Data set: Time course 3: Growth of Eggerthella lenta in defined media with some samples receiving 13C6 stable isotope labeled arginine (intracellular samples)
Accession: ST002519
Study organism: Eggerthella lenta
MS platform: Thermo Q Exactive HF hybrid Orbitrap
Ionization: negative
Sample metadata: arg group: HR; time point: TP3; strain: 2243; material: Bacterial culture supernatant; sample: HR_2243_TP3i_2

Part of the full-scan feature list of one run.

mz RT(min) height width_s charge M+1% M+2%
203.8444 6.70 3.4e5 7 - - -
127.8703 6.70 3.1e5 8 - - -
197.8166 6.70 2.9e5 11 - - -
205.8399 6.73 5.5e6 8 - - -
413.6504 6.73 5.5e5 4 - - -
161.8499 6.73 5.0e5 8 - - -
411.6534 6.73 4.9e5 4 - - -
197.7593 6.73 4.2e5 4 - - -
163.8470 6.73 4.1e5 8 - - -
415.6474 6.73 3.5e5 3 - - -
182.8714 6.74 2.7e5 8 - - -
439.6848 6.74 2.6e5 4 - - -
297.7335 6.74 3.3e5 3 - - -
441.6818 6.74 2.6e5 4 - - -
116.9286 6.77 2.3e6 8 - - -
163.8975 6.77 1.2e6 4 - - -
215.8686 6.77 7.7e5 4 - - -
119.9076 6.77 5.6e5 7 - - -
219.8456 6.77 5.0e5 2 - - -
217.8657 6.77 4.6e5 5 - - -
116.9209 6.77 3.9e5 2 1 14 17
165.8945 6.77 3.5e5 7 - - -
61.9883 6.77 2.6e5 8 - - -
117.9287 6.77 2.5e5 8 - - -
100.9337 6.78 7.0e6 3 - - -
144.9235 6.78 5.4e6 3 1 1 3
134.8948 6.78 4.2e6 3 - - -
128.0354 6.78 1.1e6 6 1 6 -
173.9263 6.78 8.6e5 3 - - -
101.9338 6.78 8.0e5 3 1 5 -
145.9237 6.78 6.2e5 3 1 10 -
231.9318 6.78 5.1e5 3 - - -
135.8948 6.78 4.7e5 3 - - -
213.8799 6.78 4.3e5 3 - - -
99.9259 6.78 3.9e5 3 - - -
142.9290 6.78 2.4e5 3 - - -
113.9263 6.79 4.0e5 4 - - -
287.0442 6.79 2.4e5 3 - - -
115.9208 6.80 7.0e6 4 - - -
164.0719 6.82 1.2e6 4 1 11 -
